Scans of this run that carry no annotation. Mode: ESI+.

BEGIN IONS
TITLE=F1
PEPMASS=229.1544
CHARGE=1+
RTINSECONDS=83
116.0707 100
86.0969 51
229.1544 45
END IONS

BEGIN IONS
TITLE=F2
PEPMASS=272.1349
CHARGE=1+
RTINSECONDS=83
212.1027 100
272.1323 30
116.0706 16
226.1438 16
166.0971 15
229.1294 15
129.1022 4
END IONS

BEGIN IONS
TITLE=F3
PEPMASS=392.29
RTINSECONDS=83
149.0232 100
150.0266 48
167.0336 26
168.0368 13
END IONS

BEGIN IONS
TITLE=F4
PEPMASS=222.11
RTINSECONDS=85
176.1068 100
222.1108 13
158.0965 7
176.0708 6
187.0934 6
END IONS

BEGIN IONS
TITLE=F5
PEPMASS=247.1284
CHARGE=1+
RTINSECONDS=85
201.1230 100
86.0969 50
116.0708 41
132.1019 40
247.1289 36
104.0531 30
215.0885 8
229.1190 6
88.0398 6
155.1175 5
199.1074 5
END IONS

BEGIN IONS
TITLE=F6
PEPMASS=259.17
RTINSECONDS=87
241.1544 100
223.1439 11
167.0812 11
185.0919 7
224.1271 5
236.0008 5
101.0602 5
112.0760 4
84.0812 4
85.0653 4
END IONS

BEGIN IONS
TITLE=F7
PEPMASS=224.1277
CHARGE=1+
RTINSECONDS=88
165.0545 100
224.1278 44
178.1223 28
160.1120 16
200.9721 15
155.9744 7
206.1175 6
156.9826 5
177.9559 5
121.0283 4
END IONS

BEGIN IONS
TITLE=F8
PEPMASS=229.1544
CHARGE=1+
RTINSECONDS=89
116.0708 100
86.0969 49
229.1544 29
END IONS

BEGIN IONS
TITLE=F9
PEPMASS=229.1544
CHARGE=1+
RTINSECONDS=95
116.0708 100
86.0969 51
229.1543 28
END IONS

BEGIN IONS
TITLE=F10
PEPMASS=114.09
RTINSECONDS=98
114.0916 100
90.9482 99
108.9585 19
96.0812 5
END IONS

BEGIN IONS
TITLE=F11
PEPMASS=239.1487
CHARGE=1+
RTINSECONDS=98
89.0602 100
133.0859 59
239.1487 18
177.1121 6
151.0963 5
195.1223 4
END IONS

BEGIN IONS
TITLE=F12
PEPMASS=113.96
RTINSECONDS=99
90.9481 100
113.9639 30
108.9585 22
79.0548 4
END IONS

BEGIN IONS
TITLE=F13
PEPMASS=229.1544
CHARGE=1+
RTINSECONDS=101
116.0708 100
86.0969 51
229.1544 25
END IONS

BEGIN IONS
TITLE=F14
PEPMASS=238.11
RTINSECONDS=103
192.1017 100
132.0807 16
238.1073 11
192.0659 5
178.0858 4
END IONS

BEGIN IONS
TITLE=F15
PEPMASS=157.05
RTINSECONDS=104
115.0326 100
140.0276 67
126.9555 8
144.9658 5
133.9499 5
END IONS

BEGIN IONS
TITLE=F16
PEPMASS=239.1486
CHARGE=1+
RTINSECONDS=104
89.0602 100
133.0859 65
239.1485 20
177.1120 7
151.0963 5
195.1228 5
END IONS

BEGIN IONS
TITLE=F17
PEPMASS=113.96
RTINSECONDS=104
90.9481 100
113.9639 28
108.9585 19
79.0548 5
96.0810 4
END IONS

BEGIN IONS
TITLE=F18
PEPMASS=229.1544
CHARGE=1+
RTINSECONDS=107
116.0708 100
86.0969 48
229.1545 25
END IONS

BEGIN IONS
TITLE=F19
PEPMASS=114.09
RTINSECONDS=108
114.0915 100
90.9481 75
108.9585 14
79.0548 4
96.0811 3
END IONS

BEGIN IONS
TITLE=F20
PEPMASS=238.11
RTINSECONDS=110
192.1017 100
132.0807 13
238.1075 11
178.0859 5
END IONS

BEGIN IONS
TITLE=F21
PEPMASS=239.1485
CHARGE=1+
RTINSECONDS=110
89.0602 100
133.0859 60
239.1485 19
177.1120 8
151.0964 5
END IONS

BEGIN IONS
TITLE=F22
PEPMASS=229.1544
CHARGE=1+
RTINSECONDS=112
116.0708 100
86.0969 45
229.1543 24
END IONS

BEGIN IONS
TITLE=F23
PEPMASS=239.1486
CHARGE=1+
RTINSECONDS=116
89.0602 100
133.0860 69
239.1486 19
177.1119 8
151.0966 5
195.1227 5
END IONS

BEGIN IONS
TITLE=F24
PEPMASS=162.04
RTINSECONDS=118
138.9858 100
115.9703 34
153.0308 25
133.0334 22
117.9800 10
79.9493 10
116.9719 8
END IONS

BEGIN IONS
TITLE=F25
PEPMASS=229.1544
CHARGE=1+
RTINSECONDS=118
116.0708 100
86.0969 41
229.1544 25
END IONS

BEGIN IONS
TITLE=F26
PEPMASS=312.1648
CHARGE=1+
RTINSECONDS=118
312.1647 100
221.1016 45
267.1071 35
103.0393 14
103.0758 8
147.0651 6
191.0912 5
119.0707 5
END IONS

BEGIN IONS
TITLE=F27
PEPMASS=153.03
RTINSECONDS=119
133.0333 100
153.0304 33
120.0256 17
98.0128 14
124.0281 10
142.0387 8
111.0205 7
150.9914 6
113.0360 5
END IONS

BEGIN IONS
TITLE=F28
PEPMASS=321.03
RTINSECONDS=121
321.0263 100
263.0208 50
219.0311 15
193.0158 11
205.0155 6
237.0003 6
277.0345 5
235.9981 4
148.9895 3
END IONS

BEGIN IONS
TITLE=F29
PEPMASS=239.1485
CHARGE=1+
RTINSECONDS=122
89.0602 100
133.0859 62
239.1488 18
177.1120 8
151.0963 5
END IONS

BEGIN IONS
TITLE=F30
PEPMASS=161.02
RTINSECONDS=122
132.0143 100
137.9868 77
141.0195 63
112.0170 33
161.0169 29
114.9716 24
116.9635 23
134.9740 21
119.0065 15
118.0172 9
127.0224 7
132.9584 7
78.9503 7
138.0147 6
121.0221 5
113.9638 4
114.9653 4
END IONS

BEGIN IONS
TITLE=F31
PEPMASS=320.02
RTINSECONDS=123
235.9975 100
192.0077 30
276.0287 16
320.0183 12
90.9481 5
89.9404 4
END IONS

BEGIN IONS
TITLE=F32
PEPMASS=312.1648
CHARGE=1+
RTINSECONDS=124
312.1648 100
221.1015 44
267.1071 33
103.0393 10
147.0648 3
191.0914 3
103.0758 2
203.7710 2
84.0311 2
END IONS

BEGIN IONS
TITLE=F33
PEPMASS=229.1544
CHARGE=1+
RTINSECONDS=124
116.0708 100
86.0969 44
229.1543 26
END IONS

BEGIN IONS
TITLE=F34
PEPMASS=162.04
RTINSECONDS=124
138.9858 100
133.0334 43
153.0305 32
115.9703 28
117.9799 11
120.0260 7
79.9494 6
116.9723 6
END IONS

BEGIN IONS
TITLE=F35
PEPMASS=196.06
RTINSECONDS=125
154.0497 100
126.0550 51
178.0497 14
196.0603 11
109.0285 6
150.0549 6
END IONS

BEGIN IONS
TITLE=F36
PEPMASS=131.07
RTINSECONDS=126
125.9610 100
107.9507 83
89.9403 52
87.0046 15
113.9637 12
90.9480 11
112.9562 4
END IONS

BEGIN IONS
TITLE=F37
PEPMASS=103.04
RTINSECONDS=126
103.0393 100
84.9604 53
86.0967 13
85.0289 10
END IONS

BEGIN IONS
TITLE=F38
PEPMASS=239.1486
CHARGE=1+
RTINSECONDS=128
89.0602 100
133.0859 64
239.1493 16
177.1119 7
151.0965 6
221.0291 5
END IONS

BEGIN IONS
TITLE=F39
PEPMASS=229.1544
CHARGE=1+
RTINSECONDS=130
116.0708 100
86.0969 43
229.1544 27
END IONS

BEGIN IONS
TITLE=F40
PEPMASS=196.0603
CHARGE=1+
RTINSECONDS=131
178.0497 100
154.0497 34
196.0602 22
110.0603 6
126.0550 5
END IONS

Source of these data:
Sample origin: Homo sapiens
MS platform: Q Exactive
Study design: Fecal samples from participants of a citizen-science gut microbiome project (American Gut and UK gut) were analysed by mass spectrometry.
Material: feces
Method: Q Exactive
Data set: AMG SeedGrant
Keywords: fecal, American gut, uk gut
Accession: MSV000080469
